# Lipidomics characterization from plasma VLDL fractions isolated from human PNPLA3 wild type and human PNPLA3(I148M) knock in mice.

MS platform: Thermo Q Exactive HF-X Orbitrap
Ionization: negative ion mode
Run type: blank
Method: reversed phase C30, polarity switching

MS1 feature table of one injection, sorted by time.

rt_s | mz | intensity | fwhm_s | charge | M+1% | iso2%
125 | 414.985 | 3.6e4 | 5 | - | - | -
126 | 508.893 | 4.5e4 | 13 | - | - | -
127 | 393.943 | 4.8e4 | 14 | - | - | -
127 | 415.925 | 4.8e4 | 16 | - | - | -
127 | 349.874 | 4.6e4 | 15 | - | - | -
127 | 224.803 | 4.5e4 | 6 | - | - | -
128 | 514.893 | 7.5e4 | 44 | - | - | -
128 | 372.901 | 5.8e4 | 20 | - | - | -
128 | 253.082 | 4.7e4 | 7 | - | - | -
128 | 294.954 | 4.5e4 | 25 | - | - | -
128 | 303.914 | 4.4e4 | 10 | - | - | -
129 | 253.145 | 4.3e4 | 7 | - | - | -
130 | 249.964 | 5.5e4 | 30 | - | - | -
130 | 590.897 | 4.4e4 | 6 | - | - | -
131 | 582.909 | 5.6e4 | 36 | - | - | -
132 | 452.923 | 5.8e4 | 17 | - | - | -
132 | 212.911 | 5.3e4 | 7 | - | - | -
133 | 480.961 | 3.6e4 | 8 | - | - | -
134 | 440.889 | 4.3e4 | 23 | - | - | -
134 | 540.924 | 4.2e4 | 19 | - | - | -
134 | 390.822 | 3.7e4 | 8 | - | - | -
135 | 225.897 | 4.9e4 | 5 | - | - | -
135 | 372.902 | 4.9e4 | 11 | - | - | -
135 | 335.892 | 4.4e4 | 9 | - | - | -
137 | 394.891 | 4.7e4 | 17 | - | - | -
138 | 249.119 | 6.4e4 | 18 | - | - | -
139 | 201.099 | 3.5e4 | 13 | - | - | -
140 | 249.009 | 1.3e5 | 25 | - | - | -
140 | 494.853 | 4.7e4 | 17 | - | - | -
140 | 200.919 | 4.2e4 | 20 | - | - | -
140 | 253.082 | 4.2e4 | 6 | - | - | -
141 | 248.829 | 6.9e4 | 59 | - | - | -
142 | 624.859 | 6.6e4 | 47 | - | - | -
142 | 522.910 | 4.3e4 | 31 | - | - | -
143 | 378.933 | 1.0e5 | 115 | - | - | -
143 | 224.803 | 4.6e4 | 7 | - | - | -
143 | 588.835 | 3.7e4 | 12 | - | - | -
144 | 224.922 | 6.4e4 | 9 | - | - | -
144 | 556.871 | 4.3e4 | 22 | - | - | -
145 | 844.948 | 6.1e4 | 20 | - | - | -
145 | 244.055 | 5.5e4 | 53 | - | - | -
145 | 248.933 | 5.3e4 | 8 | - | - | -
145 | 552.942 | 4.9e4 | 30 | - | - | -
145 | 652.828 | 4.6e4 | 12 | - | - | -
145 | 480.961 | 4.0e4 | 5 | - | - | -
146 | 656.823 | 4.6e4 | 20 | - | - | -
146 | 508.894 | 4.6e4 | 16 | - | - | -
147 | 392.820 | 7.5e4 | 16 | - | - | -
147 | 380.931 | 6.7e4 | 8 | - | - | -
147 | 242.176 | 6.6e4 | 33 | - | - | -
147 | 316.961 | 5.1e4 | 22 | - | - | -
147 | 249.964 | 4.5e4 | 16 | - | - | -
147 | 273.034 | 3.5e4 | 9 | - | - | -
147 | 301.529 | 3.5e4 | 6 | - | - | -
148 | 514.921 | 7.7e4 | 83 | - | - | -
148 | 486.952 | 5.5e4 | 35 | - | - | -
149 | 534.931 | 5.1e4 | 32 | - | - | -
149 | 212.979 | 4.8e4 | 26 | - | - | -
150 | 247.796 | 6.1e4 | 60 | - | - | -
150 | 250.159 | 6.0e4 | 12 | - | - | -
151 | 472.912 | 4.8e4 | 20 | - | - | -
151 | 574.817 | 3.9e4 | 6 | - | - | -
151 | 243.060 | 3.7e4 | 5 | - | - | -
151 | 343.995 | 3.6e4 | 5 | - | - | -
152 | 349.873 | 6.2e4 | 10 | - | - | -
152 | 654.826 | 6.1e4 | 29 | - | - | -
152 | 334.026 | 5.8e4 | 21 | - | - | -
152 | 550.945 | 4.9e4 | 9 | - | - | -
152 | 253.082 | 4.1e4 | 14 | - | - | -
152 | 207.976 | 4.1e4 | 9 | - | - | -
153 | 227.906 | 6.3e4 | 47 | - | - | -
153 | 248.730 | 5.6e4 | 22 | - | - | -
153 | 212.882 | 1.5e5 | 8 | - | - | -
153 | 239.903 | 5.3e4 | 18 | - | - | -
153 | 247.105 | 5.1e4 | 13 | - | - | -
154 | 485.140 | 8.0e4 | 11 | - | - | -
154 | 371.876 | 5.4e4 | 27 | - | - | -
154 | 221.801 | 5.3e4 | 17 | - | - | -
154 | 602.853 | 4.1e4 | 11 | - | - | -
154 | 642.808 | 3.6e4 | 7 | - | - | -
155 | 249.014 | 4.2e4 | 8 | - | - | -
156 | 262.990 | 5.5e4 | 62 | - | - | -
157 | 279.010 | 4.0e4 | 10 | - | - | -
157 | 224.803 | 3.7e4 | 8 | - | - | -
158 | 212.965 | 6.3e4 | 129 | - | - | -
158 | 552.943 | 4.1e4 | 7 | - | - | -
159 | 369.878 | 1.1e5 | 42 | - | - | -
160 | 492.856 | 4.4e4 | 20 | - | - | -
160 | 460.892 | 4.0e4 | 5 | - | - | -
161 | 249.964 | 5.1e4 | 32 | - | - | -
161 | 200.919 | 3.6e4 | 14 | - | - | -
162 | 362.941 | 6.1e4 | 16 | - | - | -
162 | 247.105 | 3.7e4 | 6 | - | - | -
162 | 658.820 | 3.6e4 | 11 | - | - | -
163 | 452.923 | 5.9e4 | 15 | - | - | -
163 | 357.904 | 5.6e4 | 17 | - | - | -
163 | 371.902 | 4.2e4 | 9 | - | - | -
165 | 486.952 | 5.3e4 | 9 | - | - | -
165 | 312.920 | 4.4e4 | 14 | - | - | -
167 | 652.828 | 5.5e4 | 10 | - | - | -
